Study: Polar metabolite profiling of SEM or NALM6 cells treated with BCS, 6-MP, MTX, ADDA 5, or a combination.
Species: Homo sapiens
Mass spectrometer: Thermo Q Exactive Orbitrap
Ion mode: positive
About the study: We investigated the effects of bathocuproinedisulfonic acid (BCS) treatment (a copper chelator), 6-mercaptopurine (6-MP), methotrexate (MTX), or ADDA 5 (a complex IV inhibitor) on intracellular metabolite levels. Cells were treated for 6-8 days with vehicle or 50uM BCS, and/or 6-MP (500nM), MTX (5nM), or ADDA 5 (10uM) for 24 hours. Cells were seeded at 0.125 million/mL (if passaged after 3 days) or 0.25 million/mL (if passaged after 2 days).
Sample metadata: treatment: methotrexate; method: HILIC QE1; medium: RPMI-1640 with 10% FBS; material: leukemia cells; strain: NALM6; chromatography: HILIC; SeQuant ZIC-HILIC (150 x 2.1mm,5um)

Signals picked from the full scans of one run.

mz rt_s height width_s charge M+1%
226.180 123 3.8e7 8 1 13
244.190 123 1.8e7 8 1 13
524.370 123 6.9e6 14 1 30
403.124 123 5.2e6 10 1 20
459.067 123 5.1e6 10 1 17
522.355 123 4.3e6 13 1 28
380.163 123 3.7e6 10 1 23
243.182 123 2.8e6 13 2 38
198.185 123 2.7e6 10 - -
289.248 123 2.5e6 10 - -
180.174 123 2.5e6 8 - -
544.339 123 2.0e6 11 1 41
357.087 123 2.0e6 10 - -
378.075 123 1.9e6 11 - -
450.096 123 1.6e6 10 - -
209.153 123 1.1e6 11 - -
318.054 123 1.1e6 10 - -
250.062 123 1.0e6 10 - -
302.243 125 2.8e6 8 1 16
309.226 125 2.5e6 10 1 17
163.075 125 2.2e6 11 - -
266.172 125 2.1e6 8 - -
309.126 125 1.1e6 10 - -
269.138 125 9.5e5 10 - -
348.064 126 3.9e7 13 1 16
74.096 126 6.3e6 16 1 5
496.339 126 5.8e6 11 1 24
228.195 126 5.8e6 14 1 16
380.036 126 5.4e6 8 1 14
296.131 126 3.8e6 29 1 16
230.175 126 2.5e6 8 - -
431.101 126 1.9e6 10 - -
320.069 126 1.6e6 8 - -
192.138 126 1.5e6 10 - -
295.211 126 1.5e6 8 - -
214.180 126 1.0e6 10 - -
494.323 126 1.0e6 13 - -
242.174 126 9.5e5 11 - -
251.185 128 7.5e6 8 1 12
212.164 128 6.1e6 8 1 14
370.273 128 4.1e6 11 1 28
584.107 128 3.2e6 8 1 32
405.140 128 2.9e6 10 - -
336.155 128 2.9e6 8 - -
368.036 128 1.3e6 8 1 19
515.068 128 1.1e6 8 - -
236.047 128 1.1e6 6 - -
520.333 128 1.0e6 11 - -
163.133 128 1.0e6 11 - -
225.196 130 4.2e6 8 1 13
343.295 130 2.3e6 10 1 20
432.280 130 2.0e6 6 - -
237.169 130 1.6e6 8 - -
476.306 130 1.4e6 8 - -
445.052 130 1.2e6 8 - -
216.195 130 1.1e6 8 - -
529.048 130 1.0e6 6 - -
432.085 131 1.1e7 6 1 20
460.080 131 8.4e6 6 1 26
336.064 131 5.6e6 6 - -
344.227 131 3.4e6 6 - -
447.096 131 3.4e6 6 1 27
388.253 131 3.2e6 6 - -
338.098 131 2.8e6 6 - -
336.082 131 2.8e6 6 - -
350.080 131 2.4e6 6 1 17
222.031 131 2.0e6 5 - -
198.149 131 2.0e6 6 - -
315.264 131 1.2e6 6 - -
222.123 131 1.1e6 5 - -
252.097 131 9.9e5 6 - -
302.196 131 9.6e5 8 - -
193.143 131 9.5e5 11 - -
398.047 133 4.6e6 6 1 17
100.063 133 2.8e6 6 - -
283.174 133 2.1e6 6 - -
300.201 133 1.9e6 6 - -
153.077 133 1.7e6 8 - -
431.036 133 1.1e6 5 - -
419.119 133 1.1e6 6 - -
248.102 133 1.1e6 14 - -
125.084 134 3.3e6 8 - -
124.083 134 2.8e6 5 - -
124.082 134 2.0e6 5 - -
249.134 134 1.5e6 11 - -
124.093 134 1.4e6 8 - -
287.232 134 1.0e6 10 - -
151.086 136 1.1e6 21 - -
239.066 138 7.6e7 19 1 11
195.076 138 6.6e6 21 - -
289.066 138 1.8e6 14 1 9
241.081 138 1.2e6 19 - -
273.071 138 1.1e6 14 - -
133.076 138 1.1e6 19 - -
177.065 138 1.0e6 19 - -
167.081 141 2.9e7 8 - -
325.102 141 4.5e6 14 1 19
238.082 142 3.1e6 13 1 11
124.083 144 1.5e6 11 - -
192.159 146 4.4e6 14 1 10
124.063 146 2.1e6 11 - -
388.057 146 1.4e6 19 1 21
323.087 146 1.3e6 24 - -
366.075 147 1.7e7 19 1 17
137.071 147 6.3e6 14 1 8
195.122 147 4.8e6 14 1 8
250.118 147 2.9e6 18 1 14
294.054 147 2.8e6 18 1 13
85.039 147 1.5e6 10 - -
279.097 147 1.1e6 37 - -
355.113 149 8.8e6 14 1 17
377.095 149 3.0e6 14 1 20
81.045 149 1.5e6 16 - -
340.113 149 1.2e6 38 1 18
82.052 149 1.0e6 10 - -
124.087 150 4.5e8 32 1 7
125.084 150 4.8e6 13 1 7
99.079 150 3.4e6 22 1 5
123.079 150 3.4e6 10 - -
114.091 150 1.6e6 13 - -
111.066 150 1.5e6 16 - -
140.082 150 1.2e6 50 - -
190.097 150 1.0e6 14 - -
112.050 150 1.0e6 101 - -
217.081 152 1.2e6 11 - -
167.081 154 1.7e8 14 1 9
149.071 154 1.3e7 16 1 8
121.076 154 4.4e6 13 1 7
168.078 154 1.2e6 13 - -
201.086 154 1.0e6 13 - -
227.066 154 9.6e5 24 - -
169.097 155 7.0e6 13 1 10
136.063 155 1.7e6 11 - -
341.141 155 1.0e6 11 - -
151.096 157 2.8e6 13 - -
125.071 157 2.0e6 16 1 6
266.113 157 1.0e6 29 - -
197.092 158 6.6e6 22 1 12
251.102 158 2.3e6 18 1 15
101.071 158 1.3e6 50 - -
547.058 162 1.2e6 30 - -
298.096 163 2.4e6 13 1 11
396.085 163 1.1e6 27 1 30
183.076 165 2.7e6 19 1 10
124.063 165 2.1e6 13 1 7
214.070 165 1.1e6 37 - -
470.032 165 1.1e6 37 - -
125.084 166 3.1e6 19 - -
124.090 166 1.8e6 27 - -
95.060 166 1.1e6 11 - -
256.092 168 1.1e6 14 - -
111.055 170 2.6e6 11 1 4
445.108 170 1.5e6 37 1 18
155.081 171 1.5e7 16 1 7
186.076 171 3.1e6 21 1 9
243.097 171 1.2e6 16 1 11
124.087 176 3.2e8 10 - -
79.021 176 5.1e7 8 1 2
325.102 176 1.3e6 19 - -
313.102 178 3.6e6 14 1 16
279.058 178 2.0e6 18 1 11
123.055 178 1.7e6 14 - -
102.055 178 1.1e6 13 - -
79.021 179 3.9e7 13 1 3
100.063 179 3.0e6 14 - -
335.105 179 1.3e6 29 1 19
83.060 181 4.5e6 14 1 4
466.907 181 1.6e6 27 1 17
141.065 181 1.2e6 19 - -
168.065 181 1.1e6 19 - -
166.097 182 1.1e7 10 - -
99.079 182 2.9e6 21 - -
477.949 182 1.5e6 33 - -
167.081 184 1.8e7 11 - -
195.076 184 3.9e6 24 1 11
125.084 184 3.2e6 8 - -
450.933 184 2.9e6 21 - -
232.154 184 2.3e6 14 1 12
124.082 184 2.1e6 35 - -
373.123 184 1.4e6 30 1 17
165.065 184 1.2e6 22 - -
177.065 184 9.8e5 21 - -
213.086 186 4.6e6 45 1 12
123.079 187 3.4e6 13 - -
185.083 187 1.2e6 10 - -
124.093 187 1.2e6 16 - -
185.084 187 1.2e6 13 - -
82.052 187 1.0e6 14 - -
121.076 189 1.7e6 16 1 10
185.092 190 1.9e8 13 1 9
257.076 190 5.9e7 46 - -
167.081 190 2.6e7 13 - -
445.977 190 2.4e7 51 1 16
149.071 192 1.4e7 19 1 9
120.068 192 1.4e6 14 1 11
186.089 192 1.2e6 13 - -
185.100 192 1.1e6 13 - -
167.100 194 2.2e6 35 - -
253.104 194 1.3e6 100 1 18
196.060 194 1.1e6 32 1 13
125.084 195 2.8e6 11 - -
190.097 197 2.0e6 33 1 11
142.050 197 1.0e6 17 - -
166.097 198 2.6e7 33 - -
359.108 198 4.0e6 16 1 15
170.081 198 2.1e6 16 1 12
260.112 200 1.2e6 21 1 15
202.071 200 1.1e6 22 1 11
113.071 201 3.9e7 14 1 6
98.071 203 2.1e7 14 1 4
79.021 203 3.2e6 21 - -
81.045 203 1.5e6 45 - -
124.087 206 3.7e8 43 - -
95.060 206 4.0e6 10 - -
125.084 206 3.8e6 10 - -
143.081 208 2.6e6 13 - -
174.076 208 2.5e6 32 1 8
127.086 208 1.7e6 17 1 7
171.076 208 1.7e6 24 1 11
104.070 208 1.3e6 6 - -
215.102 209 1.6e7 35 1 10
343.113 209 1.2e7 24 1 15
258.079 209 6.7e6 46 - -
123.079 209 2.2e6 19 - -
180.086 216 2.2e6 25 1 6
214.070 216 1.6e6 19 1 9
304.299 216 1.3e6 25 - -
301.102 216 1.1e6 37 1 16
232.081 217 2.0e7 16 1 10
172.060 217 2.9e6 17 1 8
149.071 222 2.9e6 22 - -
104.070 224 3.6e6 16 1 4
220.117 224 2.0e6 59 - -
143.081 225 9.6e6 16 1 7
136.061 227 1.9e7 14 1 5
418.960 227 1.4e6 113 - -
168.065 227 1.2e6 18 1 7
166.086 233 5.7e6 30 1 8
204.086 233 5.0e6 17 1 8
120.080 233 4.4e6 19 1 9
172.106 233 1.3e6 27 - -
180.065 235 6.3e6 19 1 11
129.104 235 5.2e6 29 - -
117.085 235 4.1e6 14 1 4
176.113 238 1.2e7 29 - -
289.055 238 3.6e6 19 1 13
230.113 238 1.8e6 21 1 10
198.076 238 1.2e6 17 - -
175.110 238 9.9e5 29 - -
156.065 240 1.9e6 19 1 7
120.080 241 3.5e6 10 - -
414.005 243 3.2e7 70 - -
809.977 243 5.1e6 43 1 33
814.932 243 1.3e6 75 1 33
125.084 246 3.3e6 6 - -
99.079 246 2.2e6 13 - -
79.021 246 1.3e6 60 - -
124.093 246 1.2e6 6 - -
241.027 248 4.3e6 49 1 10
157.060 248 2.7e6 45 1 8
123.079 248 2.6e6 5 - -
184.060 248 2.3e6 18 1 9
278.086 248 1.9e6 13 1 13
74.060 248 1.3e6 14 - -
201.086 249 1.6e7 19 1 8
415.009 251 5.1e6 67 - -
416.000 251 2.5e6 70 - -
255.043 252 7.8e6 13 1 10
183.076 252 3.8e6 19 1 8
395.971 254 2.8e6 8 1 13
125.084 256 1.6e6 11 - -
364.989 256 1.0e6 33 - -
92.110 257 1.2e6 10 - -
124.090 257 1.1e6 10 - -
185.092 259 1.4e7 22 1 8
168.065 259 1.1e7 14 1 9
148.060 259 8.2e6 25 1 5
138.055 259 3.1e6 16 1 8
120.065 259 2.0e6 27 1 4
155.081 259 1.5e6 29 1 10
186.076 260 3.7e7 14 1 9
125.084 262 1.3e6 8 - -
173.092 265 1.3e7 21 1 8
132.102 265 1.2e7 27 - -
139.119 265 8.4e6 22 - -
336.023 265 1.2e6 45 - -
202.071 265 9.7e5 25 - -
275.123 267 1.2e6 27 1 14
111.055 273 3.2e6 18 1 6
129.066 275 1.3e6 16 1 6
395.971 276 4.7e6 8 1 16
168.011 276 1.3e6 46 - -
156.011 276 1.0e6 6 - -
98.071 278 1.8e7 6 1 5
179.092 278 1.5e6 10 1 8
124.090 278 1.2e6 6 - -
178.108 278 1.0e6 8 - -
395.994 278 9.9e5 11 1 19
196.119 278 9.4e5 10 - -
83.060 279 2.4e6 96 1 7
81.045 279 2.3e6 14 - -
125.084 279 1.9e6 8 1 8
123.079 279 1.3e6 16 - -
111.066 279 9.7e5 21 - -
124.082 281 1.5e6 16 - -
139.119 283 7.2e6 11 - -
132.102 284 1.3e7 8 1 7
125.084 284 1.9e6 8 1 8
366.075 284 1.1e6 6 - -
438.059 286 2.7e7 8 1 18
415.097 286 1.4e7 10 1 17
287.087 286 5.5e6 8 1 11
86.096 286 4.3e6 41 1 6
431.092 286 1.9e6 8 1 23
285.071 286 1.8e6 8 1 14
241.027 286 1.8e6 10 - -
245.076 286 1.4e6 10 1 9
246.060 286 1.3e6 8 - -
171.076 286 1.2e6 11 - -
359.108 286 9.8e5 11 1 15
104.070 287 2.4e6 19 - -
92.110 287 2.0e6 37 - -
273.071 287 1.3e6 22 1 11
337.031 289 1.4e6 56 1 14
207.076 289 1.0e6 13 - -
118.086 291 6.9e6 18 1 5
192.086 291 1.5e6 19 1 10
445.108 291 1.1e6 18 1 25
158.044 292 2.6e6 18 1 8
231.097 294 4.6e6 24 1 10
112.050 294 1.4e6 16 - -
263.076 294 1.2e6 21 - -
88.076 294 1.2e6 16 - -
127.061 295 6.1e6 16 1 4
262.092 295 1.2e6 59 1 12
150.058 300 4.3e6 18 1 5
250.092 300 3.7e6 35 1 10
214.071 300 3.4e6 24 1 10
196.060 302 9.7e6 21 1 10
138.048 302 3.0e6 19 - -
120.065 302 3.0e6 13 - -
188.070 302 1.7e6 19 1 12
156.072 303 9.1e6 19 - -
199.107 303 1.2e6 22 - -
203.102 305 1.4e7 29 1 8
216.086 310 2.9e7 21 1 10
198.076 311 2.0e6 22 1 11
138.055 311 1.8e6 24 - -
124.082 311 1.4e6 14 - -
180.065 311 1.1e6 22 1 9
124.083 313 1.2e6 13 - -
141.065 318 2.4e6 8 - -
125.084 318 2.1e6 50 - -
99.079 318 1.9e6 16 - -
90.055 318 1.1e6 32 - -
100.063 319 1.9e6 11 - -
124.090 323 1.1e6 11 - -
141.065 326 4.7e6 14 1 6
159.076 326 2.6e6 18 1 7
102.055 329 8.4e6 30 1 4
124.082 337 1.5e6 26 - -
152.056 337 1.2e6 16 - -
118.086 340 3.3e6 11 - -
179.092 342 2.2e6 6 1 11
182.190 342 1.4e6 32 1 14
233.076 342 1.3e6 26 - -
124.082 342 1.3e6 30 - -
124.099 345 1.4e6 8 - -
118.086 348 2.9e6 14 - -
125.084 348 2.1e6 13 - -
178.122 351 1.6e6 38 1 12
122.084 355 3.9e6 8 - -
158.154 361 4.7e6 38 1 9
120.065 363 5.4e7 22 1 5
84.044 363 1.4e6 27 - -
257.076 366 1.1e7 13 1 11
276.071 366 5.6e6 13 1 10
282.083 366 2.5e6 11 - -
454.054 366 1.6e6 11 1 23
273.071 366 1.4e6 14 - -
358.124 366 1.3e6 11 1 16
387.103 366 1.3e6 14 1 18
245.076 366 1.2e6 13 - -
271.092 366 1.1e6 11 - -
289.102 366 9.6e5 16 - -
116.070 367 3.8e7 29 1 6
157.060 367 6.4e6 14 1 7
275.087 367 6.2e6 18 1 10
229.081 367 5.5e6 24 1 9
122.084 367 5.4e6 24 - -
139.050 367 3.1e6 16 - -
303.082 367 3.1e6 16 - -
377.118 367 1.5e6 8 - -
201.087 367 1.3e6 22 - -
219.097 367 1.0e6 18 - -
538.004 367 9.9e5 16 1 23
217.081 371 1.7e6 18 1 9
430.091 372 3.4e6 16 1 26
245.065 372 3.1e6 21 1 13
247.092 372 2.9e6 22 - -
